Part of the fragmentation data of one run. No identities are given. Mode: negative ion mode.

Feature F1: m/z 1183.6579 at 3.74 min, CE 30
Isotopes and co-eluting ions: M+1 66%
(1123.646, 100)
(1183.661, 3)

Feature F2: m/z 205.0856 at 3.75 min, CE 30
(59.014, 100)

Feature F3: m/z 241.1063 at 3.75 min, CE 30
(59.013, 69)
(71.017, 53)
(80.049, 9)
(114.973, 23)
(158.961, 100)

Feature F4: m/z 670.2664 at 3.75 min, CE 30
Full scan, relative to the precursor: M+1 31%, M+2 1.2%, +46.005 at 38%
(295.985, 93)
(670.267, 100)

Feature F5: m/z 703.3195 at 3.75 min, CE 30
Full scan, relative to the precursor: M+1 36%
(61.993, 6)
(305.168, 73)
(305.183, 12)
(415.137, 100)

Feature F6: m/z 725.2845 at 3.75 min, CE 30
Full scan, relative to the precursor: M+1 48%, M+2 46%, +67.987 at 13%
(415.146, 20)
(643.281, 100)
(665.231, 29)
(665.251, 38)
(665.292, 6)

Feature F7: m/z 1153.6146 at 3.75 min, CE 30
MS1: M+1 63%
(817.394, 16)
(1093.554, 11)
(1093.591, 100)
(1093.676, 11)

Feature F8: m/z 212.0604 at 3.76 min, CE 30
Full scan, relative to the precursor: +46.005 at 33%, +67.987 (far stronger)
(61.990, 100)
(79.957, 36)
(80.968, 36)
(140.995, 48)
(154.020, 83)

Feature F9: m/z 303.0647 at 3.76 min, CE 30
(59.015, 22)
(61.987, 5)
(101.006, 7)
(115.029, 11)
(117.022, 4)
(119.001, 4)
(125.023, 4)
(141.001, 12)
(144.998, 8)
(159.014, 100)
(160.973, 6)
(161.012, 56)
(201.025, 15)
(203.021, 5)

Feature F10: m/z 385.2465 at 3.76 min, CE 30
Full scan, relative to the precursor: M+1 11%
(59.013, 46)
(87.055, 28)
(130.087, 96)
(131.084, 100)
(159.013, 30)
(229.151, 46)
(341.246, 78)

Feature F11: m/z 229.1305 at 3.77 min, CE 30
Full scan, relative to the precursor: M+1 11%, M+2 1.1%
(41.016, 16)
(41.999, 78)
(61.989, 100)
(71.016, 11)

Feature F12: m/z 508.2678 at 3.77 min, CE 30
(152.996, 4)
(258.968, 9)
(393.234, 29)
(436.283, 100)
(464.269, 31)
(464.281, 56)

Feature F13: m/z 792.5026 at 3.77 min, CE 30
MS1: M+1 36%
(732.271, 1)
(792.509, 100)

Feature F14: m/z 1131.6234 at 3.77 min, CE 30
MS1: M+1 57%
(792.485, 6)
(792.541, 11)
(817.366, 4)
(1071.554, 3)
(1071.606, 100)
(1071.676, 11)

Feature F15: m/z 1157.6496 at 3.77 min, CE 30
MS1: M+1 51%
(1097.641, 100)
(1097.714, 10)

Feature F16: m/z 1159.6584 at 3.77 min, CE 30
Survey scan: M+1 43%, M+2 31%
(1099.607, 8)
(1099.630, 50)
(1099.661, 100)

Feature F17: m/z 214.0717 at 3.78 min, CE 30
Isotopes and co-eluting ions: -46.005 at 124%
(61.993, 100)

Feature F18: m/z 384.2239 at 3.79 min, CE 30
(59.014, 23)
(131.081, 3)
(173.013, 20)
(173.028, 4)
(217.001, 100)

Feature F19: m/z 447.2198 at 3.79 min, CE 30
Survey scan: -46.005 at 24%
(171.080, 75)
(280.051, 82)
(417.212, 100)

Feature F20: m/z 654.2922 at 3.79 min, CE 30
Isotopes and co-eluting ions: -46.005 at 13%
(261.991, 17)
(280.011, 48)
(437.273, 67)
(507.229, 8)
(538.232, 25)
(594.242, 35)
(594.271, 100)
(654.291, 55)

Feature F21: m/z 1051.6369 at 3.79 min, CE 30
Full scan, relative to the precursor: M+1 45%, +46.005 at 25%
(541.179, 100)
(797.421, 61)

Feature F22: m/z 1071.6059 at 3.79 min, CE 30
(795.400, 23)
(1071.603, 100)

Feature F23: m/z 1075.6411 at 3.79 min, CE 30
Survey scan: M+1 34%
(1075.601, 13)
(1075.620, 100)

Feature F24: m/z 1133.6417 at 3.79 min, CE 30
(541.161, 7)
(815.421, 11)
(1073.618, 100)
(1073.679, 5)
(1075.658, 5)

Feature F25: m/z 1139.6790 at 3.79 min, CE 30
(1078.671, 10)
(1079.613, 15)
(1079.664, 100)
(1079.702, 40)
(1079.968, 5)

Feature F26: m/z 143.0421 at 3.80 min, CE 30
(59.013, 100)

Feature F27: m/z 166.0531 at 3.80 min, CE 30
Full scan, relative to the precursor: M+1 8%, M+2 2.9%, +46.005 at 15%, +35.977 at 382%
(79.959, 100)
(166.054, 5)

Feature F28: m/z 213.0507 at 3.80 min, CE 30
(45.994, 100)

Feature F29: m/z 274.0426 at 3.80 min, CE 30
(61.988, 8)
(74.025, 9)
(106.980, 100)
(211.062, 8)

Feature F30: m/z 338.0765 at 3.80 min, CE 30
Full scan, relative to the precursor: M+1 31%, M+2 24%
(59.014, 62)
(80.966, 100)
(136.995, 12)
(141.018, 24)
(162.956, 26)

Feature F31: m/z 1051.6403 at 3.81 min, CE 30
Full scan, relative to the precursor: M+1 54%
(541.172, 5)
(559.178, 3)
(769.373, 4)
(795.406, 10)
(797.427, 21)
(813.423, 6)
(815.411, 4)
(815.439, 9)
(823.443, 2)
(1051.649, 100)

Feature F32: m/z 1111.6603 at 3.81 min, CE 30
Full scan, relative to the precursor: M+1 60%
(1051.647, 100)

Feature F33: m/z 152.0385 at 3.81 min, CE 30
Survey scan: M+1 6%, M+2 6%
(79.957, 100)

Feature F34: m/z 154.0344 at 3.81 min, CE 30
(41.998, 6)
(81.953, 100)
(108.976, 10)
(154.031, 19)

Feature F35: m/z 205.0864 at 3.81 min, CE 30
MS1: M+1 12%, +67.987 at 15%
(59.014, 78)
(61.990, 100)

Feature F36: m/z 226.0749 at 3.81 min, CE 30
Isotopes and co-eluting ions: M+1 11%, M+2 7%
(59.014, 100)
(79.957, 37)
(152.038, 95)

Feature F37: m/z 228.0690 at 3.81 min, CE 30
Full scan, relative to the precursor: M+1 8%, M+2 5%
(59.013, 42)
(60.994, 12)
(79.956, 100)
(81.954, 16)
(106.980, 34)
(108.974, 5)
(136.005, 5)
(152.040, 4)
(154.035, 44)
(166.052, 10)

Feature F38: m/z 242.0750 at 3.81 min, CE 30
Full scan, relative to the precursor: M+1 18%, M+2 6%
(61.989, 100)

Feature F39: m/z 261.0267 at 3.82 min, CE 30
(96.959, 100)
(261.029, 13)

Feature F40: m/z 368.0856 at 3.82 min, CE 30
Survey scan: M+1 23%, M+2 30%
(59.014, 38)
(157.033, 11)
(201.024, 100)
(201.049, 4)

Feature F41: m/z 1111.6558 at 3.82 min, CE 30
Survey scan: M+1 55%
(1051.642, 100)

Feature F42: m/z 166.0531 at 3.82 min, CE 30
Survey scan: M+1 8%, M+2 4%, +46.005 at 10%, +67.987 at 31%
(79.957, 100)
(121.027, 6)

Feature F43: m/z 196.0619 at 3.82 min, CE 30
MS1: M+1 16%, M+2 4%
(80.965, 100)

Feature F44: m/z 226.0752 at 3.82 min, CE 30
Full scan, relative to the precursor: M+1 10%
(59.014, 88)
(79.957, 37)
(152.038, 100)

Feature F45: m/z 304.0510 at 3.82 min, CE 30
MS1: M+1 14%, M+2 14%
(59.013, 25)
(61.987, 7)
(61.995, 4)
(63.963, 5)
(78.988, 50)
(80.969, 21)
(101.056, 3)
(106.981, 22)
(136.992, 100)
(258.080, 49)

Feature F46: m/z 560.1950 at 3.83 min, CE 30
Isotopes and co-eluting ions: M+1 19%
(152.038, 72)
(226.074, 100)

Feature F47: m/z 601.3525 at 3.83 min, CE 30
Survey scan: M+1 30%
(557.336, 51)
(601.360, 100)

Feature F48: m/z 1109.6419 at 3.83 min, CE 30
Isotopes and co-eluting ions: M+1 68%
(795.399, 10)
(1049.637, 100)
(1049.706, 3)

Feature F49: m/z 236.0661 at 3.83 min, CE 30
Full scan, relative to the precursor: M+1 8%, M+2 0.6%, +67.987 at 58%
(42.000, 24)
(61.992, 58)
(181.026, 100)

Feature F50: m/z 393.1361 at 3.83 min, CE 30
(59.014, 25)
(152.038, 100)

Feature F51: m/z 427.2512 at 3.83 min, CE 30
(59.011, 29)
(61.988, 45)
(227.136, 96)
(341.016, 94)
(383.233, 100)
(427.251, 79)

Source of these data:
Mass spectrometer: ABI Sciex 6600 TripleTOF
Run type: pooled QC
Method: HILIC, negative mode
Sample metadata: material: Holobiont; sample source: holobiont; chromatography: HILIC; ACQUITY UPLC BEH Amide (100 x 2.1mm,1.7um)
Project: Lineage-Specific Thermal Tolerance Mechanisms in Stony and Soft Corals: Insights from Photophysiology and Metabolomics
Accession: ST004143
